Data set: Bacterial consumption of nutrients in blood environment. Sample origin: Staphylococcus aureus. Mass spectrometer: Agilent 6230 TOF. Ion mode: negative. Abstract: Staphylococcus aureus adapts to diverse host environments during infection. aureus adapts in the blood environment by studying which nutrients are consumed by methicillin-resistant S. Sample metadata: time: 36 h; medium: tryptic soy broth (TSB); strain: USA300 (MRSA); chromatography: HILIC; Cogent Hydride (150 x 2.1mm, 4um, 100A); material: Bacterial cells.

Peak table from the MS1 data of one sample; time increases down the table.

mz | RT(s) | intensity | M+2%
438.121 | 77 | 8.3e3 | -
481.157 | 77 | 8.3e3 | -
882.294 | 77 | 8.2e3 | -
492.175 | 77 | 7.6e3 | -
289.038 | 78 | 5.4e4 | -
243.968 | 78 | 4.8e4 | -
169.023 | 78 | 4.7e4 | -
237.094 | 78 | 4.5e4 | -
199.804 | 78 | 4.2e4 | -
630.143 | 78 | 4.1e4 | -
163.024 | 78 | 3.9e4 | -
434.138 | 78 | 3.1e4 | -
75.008 | 78 | 3.1e4 | -
215.013 | 78 | 3.1e4 | -
220.072 | 78 | 2.3e4 | -
201.054 | 78 | 2.3e4 | -
140.998 | 78 | 2.1e4 | -
171.023 | 78 | 1.9e4 | -
340.076 | 78 | 1.6e4 | -
635.206 | 78 | 1.6e4 | -
377.151 | 78 | 1.5e4 | -
713.216 | 78 | 1.2e4 | -
1053.872 | 78 | 1.1e4 | -
331.146 | 78 | 1.1e4 | -
225.008 | 78 | 1.0e4 | -
959.980 | 78 | 9.0e3 | -
201.801 | 78 | 8.9e3 | -
137.986 | 78 | 8.2e3 | -
235.039 | 78 | 7.4e3 | -
584.174 | 78 | 7.4e3 | -
387.069 | 78 | 6.9e3 | -
130.954 | 78 | 6.6e3 | -
71.014 | 78 | 6.5e3 | -
105.018 | 79 | 4.2e4 | -
347.081 | 79 | 2.4e4 | -
619.212 | 79 | 2.2e4 | -
231.064 | 79 | 2.1e4 | -
168.022 | 79 | 2.1e4 | -
253.089 | 79 | 2.1e4 | -
363.106 | 79 | 1.9e4 | -
691.232 | 79 | 1.7e4 | -
319.093 | 79 | 1.3e4 | -
657.192 | 79 | 1.2e4 | -
317.114 | 79 | 1.1e4 | -
562.188 | 79 | 1.0e4 | -
407.138 | 79 | 9.7e3 | -
916.342 | 79 | 9.6e3 | -
206.056 | 79 | 9.1e3 | -
158.040 | 79 | 7.3e3 | -
102.019 | 79 | 6.1e3 | -
295.135 | 80 | 5.2e4 | -
244.083 | 80 | 3.1e4 | -
203.021 | 80 | 2.5e4 | -
261.060 | 80 | 2.3e4 | -
773.284 | 80 | 9.5e3 | -
306.079 | 81 | 2.0e4 | -
246.992 | 81 | 1.1e4 | -
294.997 | 81 | 1.1e4 | -
633.246 | 81 | 7.9e3 | -
802.309 | 81 | 7.5e3 | -
143.034 | 81 | 6.2e3 | -
278.098 | 82 | 3.7e4 | -
715.278 | 82 | 1.9e4 | -
378.154 | 82 | 1.9e4 | -
377.155 | 82 | 1.4e4 | -
393.128 | 82 | 1.2e4 | -
317.108 | 82 | 1.2e4 | -
149.008 | 82 | 1.2e4 | -
368.101 | 82 | 1.1e4 | -
405.141 | 82 | 1.0e4 | -
412.124 | 82 | 8.6e3 | -
448.137 | 82 | 6.8e3 | -
414.113 | 82 | 6.7e3 | -
395.119 | 82 | 6.5e3 | -
430.171 | 82 | 6.5e3 | -
787.298 | 82 | 6.4e3 | -
774.329 | 83 | 5.1e4 | -
463.163 | 83 | 2.2e4 | -
501.198 | 83 | 1.9e4 | -
461.183 | 83 | 1.5e4 | -
435.145 | 83 | 1.1e4 | -
515.228 | 83 | 9.5e3 | -
408.134 | 83 | 9.0e3 | -
413.091 | 83 | 8.9e3 | -
776.324 | 83 | 7.7e3 | -
602.231 | 83 | 6.9e3 | -
335.096 | 83 | 6.6e3 | -
392.126 | 84 | 2.4e4 | -
597.182 | 84 | 1.7e4 | -
394.122 | 84 | 1.4e4 | -
388.163 | 84 | 1.2e4 | -
423.138 | 84 | 6.6e3 | -
348.132 | 85 | 2.8e4 | -
388.115 | 85 | 2.0e4 | -
475.196 | 85 | 1.9e4 | -
525.165 | 85 | 1.1e4 | -
462.161 | 85 | 7.6e3 | -
872.311 | 85 | 7.1e3 | -
249.964 | 86 | 1.4e4 | -
514.109 | 88 | 4.9e4 | -
330.059 | 88 | 3.9e4 | -
264.081 | 88 | 3.8e4 | -
111.013 | 88 | 3.6e4 | -
383.115 | 88 | 2.8e4 | -
589.202 | 88 | 1.2e4 | -
438.129 | 88 | 1.1e4 | -
286.055 | 88 | 7.4e3 | -
687.239 | 88 | 6.4e3 | -
383.059 | 89 | 4.4e4 | -
339.033 | 89 | 3.5e4 | -
190.067 | 89 | 2.6e4 | -
190.032 | 89 | 2.2e4 | -
627.182 | 89 | 6.8e3 | -
325.180 | 90 | 1.8e4 | -
254.078 | 91 | 4.8e4 | -
336.991 | 91 | 4.6e4 | -
359.061 | 91 | 4.3e4 | -
212.033 | 91 | 4.3e4 | -
351.093 | 91 | 3.3e4 | -
385.074 | 91 | 2.9e4 | -
668.239 | 91 | 2.7e4 | -
304.966 | 91 | 2.7e4 | -
246.063 | 91 | 2.2e4 | -
450.145 | 91 | 2.1e4 | -
170.044 | 91 | 1.8e4 | -
366.075 | 91 | 1.6e4 | -
180.981 | 92 | 4.7e4 | -
337.059 | 92 | 4.5e4 | -
132.029 | 92 | 4.1e4 | -
535.191 | 92 | 3.9e4 | -
491.182 | 92 | 3.5e4 | -
138.981 | 92 | 3.0e4 | -
653.218 | 92 | 2.6e4 | -
466.156 | 92 | 2.3e4 | -
582.203 | 92 | 1.9e4 | -
400.088 | 92 | 1.8e4 | -
234.989 | 92 | 1.4e4 | -
381.097 | 92 | 1.3e4 | -
200.055 | 92 | 1.3e4 | -
213.084 | 92 | 1.2e4 | -
79.957 | 93 | 3.2e4 | -
735.283 | 93 | 3.1e4 | -
460.153 | 93 | 2.9e4 | -
387.155 | 93 | 2.9e4 | -
415.094 | 93 | 2.6e4 | -
317.098 | 93 | 2.5e4 | -
733.290 | 93 | 2.4e4 | -
229.042 | 93 | 2.4e4 | -
184.977 | 93 | 2.2e4 | -
303.086 | 93 | 2.1e4 | -
304.073 | 93 | 1.9e4 | -
314.098 | 93 | 1.5e4 | -
415.175 | 93 | 1.3e4 | -
461.180 | 94 | 5.0e4 | -
262.060 | 94 | 4.3e4 | -
379.120 | 94 | 4.3e4 | -
768.344 | 94 | 4.3e4 | -
367.081 | 94 | 4.0e4 | -
574.242 | 94 | 3.4e4 | -
669.314 | 94 | 2.9e4 | -
151.006 | 94 | 2.8e4 | -
207.993 | 94 | 2.7e4 | -
703.278 | 94 | 2.3e4 | -
507.171 | 94 | 2.2e4 | -
185.994 | 94 | 1.9e4 | -
546.193 | 94 | 1.6e4 | -
230.060 | 94 | 1.6e4 | -
292.075 | 94 | 1.4e4 | -
459.162 | 95 | 5.3e4 | -
406.143 | 95 | 4.9e4 | -
580.200 | 95 | 4.9e4 | -
393.138 | 95 | 4.8e4 | -
110.975 | 95 | 4.7e4 | -
566.184 | 95 | 4.6e4 | -
555.283 | 95 | 4.1e4 | -
289.097 | 95 | 4.0e4 | -
475.188 | 95 | 3.7e4 | -
521.182 | 95 | 3.0e4 | -
567.203 | 95 | 2.4e4 | -
368.098 | 95 | 2.3e4 | -
430.099 | 95 | 2.2e4 | -
116.034 | 95 | 2.0e4 | -
592.214 | 95 | 1.8e4 | -
122.975 | 95 | 1.8e4 | -
433.083 | 96 | 5.2e4 | -
285.072 | 96 | 4.2e4 | -
395.114 | 96 | 3.9e4 | -
394.121 | 96 | 3.6e4 | -
425.138 | 96 | 3.1e4 | -
352.066 | 96 | 2.4e4 | -
637.221 | 96 | 2.4e4 | -
509.179 | 96 | 2.3e4 | -
366.102 | 96 | 1.9e4 | -
137.970 | 96 | 1.7e4 | -
553.287 | 96 | 1.6e4 | -
136.028 | 97 | 4.3e4 | -
275.016 | 97 | 4.3e4 | -
237.063 | 97 | 2.5e4 | -
429.086 | 97 | 2.5e4 | -
433.181 | 97 | 2.2e4 | -
195.992 | 97 | 2.2e4 | -
613.155 | 97 | 2.1e4 | -
423.139 | 97 | 1.9e4 | -
130.956 | 97 | 1.5e4 | -
403.068 | 97 | 1.4e4 | -
312.157 | 97 | 1.3e4 | -
185.023 | 98 | 4.9e4 | -
571.135 | 98 | 4.1e4 | -
446.095 | 98 | 3.1e4 | -
511.154 | 98 | 2.9e4 | -
482.153 | 98 | 2.5e4 | -
682.234 | 98 | 1.5e4 | -
286.069 | 98 | 1.4e4 | -
513.153 | 98 | 1.3e4 | -
669.206 | 98 | 1.3e4 | -
407.055 | 98 | 1.1e4 | -
225.007 | 99 | 4.5e4 | -
212.910 | 99 | 3.2e4 | -
361.036 | 99 | 3.0e4 | -
551.154 | 99 | 3.0e4 | -
233.946 | 99 | 2.1e4 | -
474.130 | 99 | 1.9e4 | -
535.206 | 99 | 1.4e4 | -
449.056 | 99 | 1.2e4 | -
1158.995 | 99 | 9.6e3 | -
401.081 | 99 | 8.9e3 | -
239.041 | 100 | 4.7e4 | -
412.881 | 100 | 4.6e4 | -
178.840 | 100 | 3.8e4 | -
302.038 | 100 | 3.7e4 | -
383.066 | 100 | 3.3e4 | -
282.935 | 100 | 2.9e4 | -
360.035 | 100 | 2.5e4 | -
208.952 | 100 | 2.5e4 | -
543.154 | 100 | 2.2e4 | -
707.264 | 100 | 2.1e4 | -
494.102 | 100 | 2.0e4 | -
180.838 | 100 | 1.8e4 | -
159.964 | 100 | 1.7e4 | -
314.904 | 100 | 1.7e4 | -
176.934 | 100 | 1.7e4 | -
658.168 | 100 | 1.5e4 | -
450.052 | 100 | 1.2e4 | -
140.931 | 100 | 1.2e4 | -
532.840 | 100 | 1.2e4 | -
364.944 | 100 | 1.2e4 | -
640.223 | 100 | 1.1e4 | -
670.968 | 100 | 1.1e4 | -
654.234 | 100 | 1.0e4 | -
84.976 | 100 | 1.0e4 | -
873.317 | 100 | 9.8e3 | -
335.964 | 100 | 9.5e3 | -
555.177 | 101 | 5.1e4 | -
572.990 | 101 | 4.0e4 | -
225.085 | 101 | 3.1e4 | -
278.988 | 101 | 3.0e4 | -
380.039 | 101 | 2.9e4 | -
540.197 | 101 | 2.0e4 | -
1017.972 | 101 | 1.5e4 | -
280.980 | 101 | 1.4e4 | -
1056.928 | 101 | 1.4e4 | -
249.055 | 101 | 1.4e4 | -
656.952 | 101 | 1.3e4 | -
692.951 | 101 | 1.2e4 | -
154.965 | 101 | 1.0e4 | -
843.251 | 101 | 9.3e3 | -
1055.882 | 102 | 4.9e4 | -
345.045 | 102 | 4.8e4 | -
495.141 | 102 | 4.4e4 | -
558.974 | 102 | 3.1e4 | -
375.057 | 102 | 2.3e4 | -
497.133 | 102 | 2.2e4 | -
288.021 | 102 | 2.2e4 | -
1057.883 | 102 | 2.2e4 | -
278.040 | 102 | 1.5e4 | -
959.981 | 102 | 1.2e4 | -
568.176 | 102 | 1.1e4 | -
221.032 | 102 | 1.0e4 | -
475.015 | 103 | 2.7e4 | -
395.065 | 103 | 2.6e4 | -
703.227 | 103 | 2.1e4 | -
460.999 | 103 | 2.0e4 | -
377.040 | 103 | 2.0e4 | -
719.082 | 103 | 2.0e4 | -
685.300 | 103 | 1.9e4 | -
394.056 | 103 | 1.8e4 | -
717.242 | 103 | 1.7e4 | -
381.060 | 103 | 1.6e4 | -
294.995 | 103 | 1.6e4 | -
705.065 | 103 | 1.2e4 | -
839.042 | 103 | 1.2e4 | -
635.125 | 103 | 1.2e4 | -
305.034 | 103 | 1.2e4 | -
581.165 | 103 | 1.1e4 | -
621.108 | 104 | 2.0e4 | -
537.140 | 104 | 2.0e4 | -
363.024 | 104 | 1.8e4 | -
597.283 | 104 | 1.8e4 | -
481.154 | 104 | 1.4e4 | -
311.060 | 104 | 1.4e4 | -
741.064 | 104 | 8.8e3 | -
607.092 | 104 | 8.2e3 | -
231.097 | 105 | 5.2e4 | -
586.234 | 105 | 5.2e4 | -
512.166 | 105 | 3.2e4 | -
174.074 | 105 | 3.0e4 | -
715.279 | 105 | 2.3e4 | -
209.807 | 105 | 2.1e4 | -
193.068 | 105 | 1.7e4 | -
207.810 | 105 | 1.6e4 | -
611.226 | 105 | 1.4e4 | -
466.157 | 105 | 1.4e4 | -
630.189 | 105 | 1.4e4 | -
212.048 | 105 | 1.3e4 | -
727.338 | 105 | 1.1e4 | -
469.255 | 106 | 5.1e4 | -
437.141 | 106 | 4.3e4 | -
261.103 | 106 | 3.9e4 | -
457.168 | 106 | 3.9e4 | -
153.867 | 106 | 3.3e4 | -
368.096 | 106 | 3.0e4 | -
431.175 | 106 | 2.4e4 | -
155.864 | 106 | 2.4e4 | -
259.081 | 106 | 2.3e4 | -
411.158 | 106 | 2.2e4 | -
299.078 | 106 | 2.0e4 | -
336.049 | 106 | 1.9e4 | -
491.178 | 106 | 1.6e4 | -
166.039 | 106 | 1.4e4 | -
211.804 | 106 | 1.3e4 | -
324.095 | 106 | 1.2e4 | -
713.323 | 106 | 1.1e4 | -
475.170 | 107 | 1.8e4 | -
516.221 | 107 | 1.4e4 | -
508.219 | 108 | 4.4e4 | -
478.207 | 108 | 3.6e4 | -
1053.871 | 108 | 3.4e4 | -
201.801 | 108 | 1.9e4 | -
162.838 | 108 | 1.7e4 | -
1056.887 | 108 | 1.0e4 | -
490.174 | 108 | 9.8e3 | -
164.835 | 108 | 6.0e3 | -
298.138 | 109 | 3.1e4 | -
154.927 | 109 | 2.4e4 | -
796.312 | 109 | 2.3e4 | -
421.154 | 109 | 1.9e4 | -
160.841 | 109 | 1.6e4 | -
96.921 | 109 | 1.6e4 | -
462.026 | 109 | 1.5e4 | -
234.761 | 109 | 1.3e4 | -
152.882 | 109 | 9.8e3 | -
405.153 | 110 | 4.3e4 | -
374.147 | 110 | 4.2e4 | -
566.279 | 110 | 3.8e4 | -
449.178 | 110 | 3.5e4 | -
322.099 | 110 | 2.8e4 | -
290.086 | 110 | 2.8e4 | -
600.250 | 110 | 2.5e4 | -
601.256 | 110 | 2.2e4 | -
526.243 | 110 | 1.5e4 | -
350.109 | 111 | 3.1e4 | -
259.027 | 111 | 2.5e4 | -
382.098 | 111 | 2.4e4 | -
759.224 | 112 | 5.2e4 | -
554.166 | 112 | 5.1e4 | -
935.339 | 112 | 4.5e4 | -
335.033 | 112 | 4.1e4 | -
563.103 | 112 | 3.9e4 | -
280.966 | 112 | 2.7e4 | -
599.125 | 112 | 2.5e4 | -
330.050 | 112 | 2.4e4 | -
953.349 | 112 | 2.0e4 | -
315.057 | 113 | 4.7e4 | -
484.100 | 113 | 4.2e4 | -
363.032 | 113 | 3.8e4 | -
336.973 | 113 | 3.4e4 | -
664.256 | 113 | 3.0e4 | -
359.003 | 113 | 2.5e4 | -
856.226 | 113 | 2.2e4 | -
436.148 | 113 | 1.6e4 | -
359.048 | 113 | 1.3e4 | -
593.187 | 113 | 1.1e4 | -
894.288 | 113 | 6.8e3 | -
263.016 | 114 | 4.9e4 | -
992.267 | 114 | 3.6e4 | -
698.228 | 114 | 2.7e4 | -
316.036 | 114 | 2.4e4 | -
375.111 | 114 | 2.4e4 | -
498.148 | 114 | 2.3e4 | -
487.124 | 114 | 2.2e4 | -
295.000 | 114 | 2.1e4 | -
133.923 | 114 | 1.6e4 | -
670.175 | 114 | 1.4e4 | -
474.104 | 114 | 1.4e4 | -
338.990 | 114 | 1.1e4 | -
505.245 | 114 | 1.0e4 | -
594.187 | 114 | 8.1e3 | -
534.130 | 114 | 7.7e3 | -
1112.226 | 114 | 7.7e3 | -
141.923 | 114 | 7.4e3 | -
